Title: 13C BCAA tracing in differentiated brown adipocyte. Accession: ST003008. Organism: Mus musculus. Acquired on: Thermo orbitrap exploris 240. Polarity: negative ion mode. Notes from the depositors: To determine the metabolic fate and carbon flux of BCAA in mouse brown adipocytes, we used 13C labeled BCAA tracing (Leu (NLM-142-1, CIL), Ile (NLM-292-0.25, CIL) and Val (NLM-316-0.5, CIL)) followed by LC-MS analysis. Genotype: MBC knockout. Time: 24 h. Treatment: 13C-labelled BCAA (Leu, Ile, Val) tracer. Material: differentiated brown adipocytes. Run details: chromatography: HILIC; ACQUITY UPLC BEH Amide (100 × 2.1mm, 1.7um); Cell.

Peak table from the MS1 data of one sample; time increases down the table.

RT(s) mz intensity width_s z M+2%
170 309.011 7.2e4 16 - -
170 280.033 7.1e4 33 - -
170 87.035 7.0e4 12 - -
171 294.083 9.3e5 10 1 -
171 240.036 4.0e5 38 - -
171 481.257 2.7e5 22 - -
171 87.016 2.1e5 7 - -
171 113.991 2.1e5 4 - -
171 244.041 1.9e5 11 - -
171 127.001 1.9e5 25 - -
171 272.993 1.8e5 20 - -
171 88.014 1.2e5 10 - -
171 282.047 9.5e4 14 - -
171 451.283 7.3e4 13 - -
171 87.026 7.0e4 9 - -
171 202.103 6.9e4 10 - -
172 242.044 4.8e5 11 - -
172 114.020 3.2e5 14 - -
172 257.015 2.6e5 18 - -
172 244.998 2.6e5 22 - -
172 147.066 1.7e5 18 - -
172 323.107 1.5e5 22 - -
172 262.057 1.2e5 25 - -
172 87.023 1.1e5 4 - -
172 113.007 7.0e4 15 - -
173 237.062 7.0e5 19 1 -
173 144.967 5.2e5 28 - -
173 269.063 4.6e5 12 1 -
173 212.041 1.3e5 28 - -
173 307.067 9.7e4 11 - -
173 115.999 7.6e4 33 - -
173 229.020 3.5e5 17 1 -
173 99.009 3.2e5 13 - -
174 117.019 5.9e5 10 - -
174 202.090 1.1e5 9 - -
175 113.991 1.7e5 8 - -
175 279.010 1.5e5 18 - -
175 228.161 1.0e5 9 - -
175 417.027 6.8e4 3 - -
176 90.083 3.1e5 10 - -
176 254.990 2.4e5 9 - -
176 315.139 2.4e5 10 - -
176 203.087 1.4e5 13 - -
176 200.081 8.1e4 8 - -
176 218.989 7.7e4 17 - -
177 283.104 8.9e5 11 1 -
177 282.009 4.8e5 10 - -
177 202.073 4.5e5 12 - -
177 307.030 3.7e5 8 - -
177 345.094 2.7e5 8 1 -
177 251.077 1.2e5 7 - -
177 366.987 1.0e5 11 - -
177 178.044 8.2e4 21 - -
177 182.013 7.4e4 7 - -
177 171.139 6.9e4 29 - -
177 199.022 6.7e4 21 - -
178 198.029 1.8e5 8 - -
178 219.095 1.8e5 9 - -
178 184.986 1.3e5 23 - -
178 333.187 1.2e5 10 - -
178 255.101 1.1e5 5 - -
178 256.987 7.9e4 8 - -
178 258.083 1.8e5 11 - -
178 251.015 1.7e5 13 - -
178 241.093 1.5e5 11 - -
178 154.026 1.3e5 11 - -
179 91.040 2.3e5 12 - -
179 149.028 2.1e5 9 - -
179 165.005 1.6e5 10 - -
179 173.082 1.0e5 14 - -
179 197.037 7.9e4 7 - -
180 124.991 3.5e5 3 - -
180 135.076 2.6e5 34 - -
180 129.019 2.5e5 24 - -
180 279.035 1.9e5 9 - -
180 116.035 1.0e5 33 - -
180 237.044 6.7e4 10 - -
181 257.078 8.0e5 8 - -
181 320.074 6.2e5 9 1 -
181 99.009 5.1e5 19 - -
181 293.055 3.9e5 8 1 37
181 75.036 2.1e5 8 - -
181 167.837 9.1e4 34 - -
181 193.026 6.9e4 9 - -
182 332.147 1.6e5 11 - -
182 113.991 1.5e5 20 - -
182 238.093 1.1e5 11 - -
182 143.071 8.3e4 12 - -
182 159.030 8.1e5 21 - -
182 199.038 2.3e5 12 - -
182 121.069 2.1e5 8 - -
182 158.061 1.2e5 25 - -
182 232.071 8.4e4 7 - -
182 201.035 8.1e4 12 - -
182 225.077 6.7e4 10 - -
183 117.019 8.8e5 17 - -
183 117.056 7.6e5 7 1 -
183 156.991 3.6e5 20 - -
183 204.076 2.6e5 7 - -
183 300.120 2.2e5 8 - -
183 142.020 1.7e5 19 - -
183 318.167 1.2e5 6 - -
184 177.040 1.1e6 24 - -
184 281.089 2.6e5 9 - -
184 254.961 1.5e5 16 - -
184 267.109 1.4e5 11 - -
184 243.096 1.3e5 14 - -
184 235.974 1.2e5 21 - -
184 239.970 9.4e4 26 - -
184 207.050 8.6e4 7 - -
184 305.023 7.0e4 17 - -
184 173.957 7.0e4 18 - -
185 204.067 7.9e5 7 1 -
185 287.086 3.8e5 13 1 -
185 85.029 1.7e5 22 - -
185 156.001 1.5e5 23 - -
185 169.062 1.3e5 11 - -
185 503.207 1.2e5 5 - -
185 72.009 1.0e5 22 - -
185 235.182 1.0e5 25 - -
185 180.030 8.9e4 29 - -
185 286.070 8.0e4 7 - -
186 223.020 2.3e5 16 - -
186 190.018 2.3e5 7 - -
186 143.991 2.1e5 16 - -
187 370.108 6.3e5 15 1 4
187 389.115 3.1e5 9 1 -
187 392.090 2.0e5 11 1 -
187 485.160 1.8e5 9 1 -
187 314.928 1.0e5 16 - -
187 259.044 9.7e4 18 - -
187 457.165 9.2e4 8 - -
187 147.030 8.0e4 20 - -
187 179.038 3.8e5 21 - -
187 196.994 1.0e5 16 - -
187 218.007 9.1e4 16 - -
187 101.981 8.4e4 25 - -
187 271.076 6.9e4 9 - -
188 209.067 7.9e5 10 1 -
188 71.014 4.2e5 16 - -
188 119.017 2.4e5 23 - -
188 403.100 1.9e5 9 1 -
188 166.015 1.3e5 24 - -
188 300.040 1.3e5 17 - -
188 136.991 9.9e4 24 - -
188 232.979 9.0e4 16 - -
189 131.035 3.7e5 11 - -
189 113.024 3.1e5 18 - -
189 101.024 2.1e5 20 - -
189 232.925 2.0e5 17 - -
189 202.027 1.6e5 19 - -
189 391.285 1.5e5 7 1 -
189 103.059 1.1e5 11 - -
190 172.958 6.6e5 16 - -
190 106.041 1.9e5 32 - -
190 104.062 1.3e5 10 - -
190 299.006 9.5e4 14 - -
190 254.949 8.2e4 13 - -
190 99.045 7.5e4 11 - -
190 206.994 7.2e4 7 - -
191 209.969 3.0e5 10 - -
191 236.992 2.6e5 16 1 -
191 181.072 2.3e5 6 - -
191 341.145 2.2e5 10 1 -
191 267.091 1.4e5 31 - -
191 135.045 1.3e5 29 - -
191 156.999 9.1e4 23 - -
191 109.041 8.8e4 26 - -
191 283.029 7.9e4 17 - -
191 159.103 7.7e4 11 - -
191 119.947 8.7e5 23 - -
191 97.066 3.3e5 7 - -
191 121.051 2.4e5 7 - -
191 129.056 1.9e5 15 - -
191 344.119 1.9e5 11 - -
191 141.056 1.6e5 6 - -
191 225.927 1.4e5 41 - -
191 223.059 1.0e5 5 - -
192 92.928 4.6e5 3 - -
192 204.924 1.3e5 43 - -
193 185.022 7.1e5 13 1 31
193 177.906 1.4e5 4 - -
194 116.973 3.8e5 14 - -
194 365.071 1.6e5 13 - -
194 157.027 1.4e5 6 - -
194 118.970 1.3e5 16 - -
194 135.921 1.1e5 6 - -
194 179.903 1.1e5 4 - -
194 331.117 1.0e5 4 - -
194 198.908 8.5e4 6 - -
194 193.026 7.0e4 12 - -
195 223.082 4.9e5 6 1 -
195 176.039 4.4e5 11 - -
195 121.944 3.9e5 7 - -
195 176.981 2.3e5 6 1 35
195 182.950 2.0e5 7 - -
195 173.004 1.9e5 4 - -
195 192.959 1.7e5 7 - -
195 247.022 1.6e5 8 - -
195 223.029 1.5e5 4 - -
195 199.002 1.3e5 9 - -
195 329.153 1.1e5 12 - -
195 321.092 9.4e4 3 - -
195 367.108 8.7e4 4 - -
195 268.801 8.5e4 4 - -
195 214.029 8.3e4 25 - -
195 210.946 7.7e4 7 - -
195 170.833 7.4e4 13 - -
196 317.101 7.5e5 6 1 32
196 304.113 4.4e5 5 1 -
196 226.013 3.9e5 13 - -
196 115.004 3.6e5 35 - -
196 498.290 3.6e5 6 1 -
196 128.999 3.5e5 6 - -
196 150.887 3.2e5 5 - -
196 152.884 3.1e5 5 - -
196 130.996 2.4e5 7 - -
196 260.035 2.2e5 7 - -
196 171.889 2.1e5 4 - -
196 225.026 1.5e5 4 - -
196 237.101 1.4e5 3 - -
196 173.886 1.4e5 5 - -
196 161.036 1.4e5 17 - -
196 210.842 1.3e5 4 - -
196 311.102 1.2e5 6 - -
196 228.010 1.1e5 14 - -
196 168.858 1.1e5 5 - -
196 301.070 1.1e5 6 - -
196 228.028 1.1e5 8 - -
196 154.881 1.0e5 6 - -
196 208.845 9.7e4 5 - -
196 256.994 9.7e4 4 - -
196 152.937 8.9e4 7 - -
196 168.914 8.4e4 7 - -
196 220.971 8.0e4 9 - -
196 233.918 7.6e4 4 - -
196 154.934 7.6e4 7 - -
196 340.089 7.6e4 4 - -
196 266.804 7.5e4 4 - -
196 212.031 7.4e4 4 - -
196 254.997 7.0e4 5 - -
196 231.009 6.8e4 14 - -
196 108.902 5.6e5 9 - -
196 167.837 4.4e5 17 - -
196 130.957 4.0e5 9 - -
196 96.922 4.0e5 8 - -
196 110.899 3.5e5 9 - -
196 96.970 3.3e5 13 - -
196 163.840 2.6e5 9 - -
196 165.837 2.3e5 11 - -
196 332.059 1.8e5 17 - -
196 171.832 1.7e5 14 - -
196 132.954 1.7e5 9 - -
196 229.012 1.6e5 14 - -
196 166.861 1.0e5 4 - -
196 231.028 9.6e4 7 - -
196 186.925 9.1e4 6 - -
196 162.842 9.1e4 7 - -
196 204.825 8.2e4 5 - -
196 175.001 7.1e4 12 - -
196 190.026 6.7e4 32 - -
197 155.911 8.4e5 5 - -
197 323.107 6.6e5 3 1 -
197 146.867 4.1e5 10 - -
197 144.870 3.9e5 10 - -
197 359.083 2.5e5 3 - -
197 202.089 2.1e5 5 - -
197 148.864 1.5e5 10 - -
197 159.905 1.4e5 12 - -
197 98.967 1.2e5 12 - -
197 369.060 1.2e5 6 - -
197 481.257 1.1e5 4 - -
197 361.080 8.4e4 4 - -
197 367.045 7.9e4 5 - -
197 197.039 7.7e4 7 - -
198 157.908 6.1e5 12 - -
198 140.976 5.1e5 2 - -
198 118.001 2.8e5 12 - -
198 303.084 1.6e5 8 - -
198 132.886 1.1e5 20 - -
198 96.960 7.5e4 27 - -
199 142.973 8.7e5 3 - -
199 100.004 7.7e5 4 - -
199 195.976 7.5e5 3 - -
199 116.004 4.9e5 12 - -
199 128.892 3.9e5 21 1 93
199 217.129 1.6e5 5 - -
199 281.026 1.4e5 6 - -
199 358.127 1.2e5 12 - -
199 282.034 1.1e5 7 - -
199 282.049 9.1e4 3 - -
199 200.932 8.6e4 11 - -
199 198.935 6.7e4 10 - -
199 334.056 6.7e4 14 - -
200 341.073 4.0e5 3 1 38
200 280.037 3.9e5 7 - -
200 509.289 3.9e5 3 - -
200 169.834 3.6e5 17 - -
200 287.091 1.4e5 10 - -
200 261.107 9.3e4 3 - -
200 97.965 2.0e5 15 - -
200 224.008 1.9e5 12 - -
200 171.004 1.8e5 12 - -
200 283.041 1.8e5 8 1 -
200 203.086 1.6e5 10 - -
200 203.087 1.5e5 9 - -
200 848.016 7.9e4 9 - -
200 164.840 7.6e4 13 - -
201 100.004 9.1e5 6 1 -
201 165.077 6.7e5 3 1 -
201 279.031 3.9e5 7 - -
201 515.993 1.0e5 22 - -
201 281.028 8.6e4 5 - -
201 291.076 8.1e4 7 - -
202 301.983 2.2e5 17 - -
202 169.007 1.9e5 10 - -
202 250.977 1.4e5 19 - -
202 222.010 1.3e5 13 - -
202 127.943 1.1e5 22 - -
202 517.990 1.1e5 12 - -
202 226.005 1.1e5 11 - -
202 489.491 8.1e4 17 - -
202 800.009 7.7e4 7 - -
202 296.127 7.5e4 10 - -
202 804.004 7.5e4 4 - -
202 202.062 7.0e4 10 - -
202 846.020 6.7e4 6 - -
203 225.098 7.4e5 10 1 -
203 197.973 6.1e5 21 - -
203 370.108 3.4e5 4 - -
203 481.257 2.3e5 3 - -
203 248.979 2.1e5 20 - -
203 695.999 2.0e5 20 - -
203 838.673 1.8e5 22 3 -
203 356.982 1.7e5 22 - -
203 303.980 1.5e5 22 - -
203 246.982 1.2e5 20 - -
203 202.089 1.0e5 9 - -
203 676.999 1.0e5 5 - -
203 659.998 9.9e4 6 - -
203 551.182 9.8e4 3 - -
203 347.081 9.4e4 5 - -
203 692.670 8.8e4 19 - -
203 507.668 8.1e4 5 - -
203 846.685 7.3e4 4 - -
203 697.996 7.0e4 21 - -
203 487.306 6.7e4 14 - -
204 838.007 3.1e5 21 1 45
204 329.483 2.8e5 20 - -
204 208.935 2.5e5 22 - -
204 108.920 2.4e5 21 - -
204 328.485 2.3e5 20 - -
204 229.135 2.0e5 4 - -
204 695.333 1.9e5 21 - -
204 837.341 1.8e5 21 - -
204 836.676 1.8e5 21 - -
204 499.656 1.8e5 21 - -
204 355.984 1.7e5 19 - -
204 497.659 1.7e5 20 - -
204 693.336 1.4e5 19 - -
204 409.986 1.3e5 21 - -
204 198.018 1.3e5 24 - -
204 327.486 1.3e5 16 - -
204 331.480 1.2e5 22 - -
204 357.981 1.0e5 14 - -
204 91.967 1.0e5 21 - -
204 500.988 1.0e5 19 - -
204 835.012 1.0e5 18 3 -
204 299.986 8.8e4 22 - -
204 641.663 8.7e4 8 - -
204 697.330 8.6e4 21 - -
204 800.674 7.9e4 8 - -
204 382.486 7.9e4 20 - -
204 677.665 7.5e4 18 - -
204 110.917 7.0e4 22 - -
204 658.666 6.9e4 14 - -
204 491.488 6.8e4 17 - -
205 144.970 5.5e5 22 - -
205 330.482 2.1e5 20 - -
205 462.989 2.0e5 19 1 59
205 498.325 1.9e5 20 - -
205 333.092 1.3e5 4 - -
205 265.110 8.9e4 7 - -
205 210.932 8.4e4 21 - -
205 659.332 7.2e4 10 - -
205 802.007 7.1e4 22 - -
205 785.669 6.8e4 20 - -
206 193.979 9.1e5 21 - -
206 244.096 1.8e5 8 - -
206 202.094 1.1e5 8 - -
206 159.041 9.7e4 8 - -
206 496.993 9.3e4 17 - -
206 490.490 7.5e4 12 - -
206 89.970 6.2e5 22 - -
206 123.949 3.4e5 22 - -
206 74.940 2.4e5 23 - -
206 106.923 2.0e5 22 - -
206 269.051 1.0e5 9 - -
206 834.679 6.8e4 21 - -
207 87.973 8.8e5 21 - -
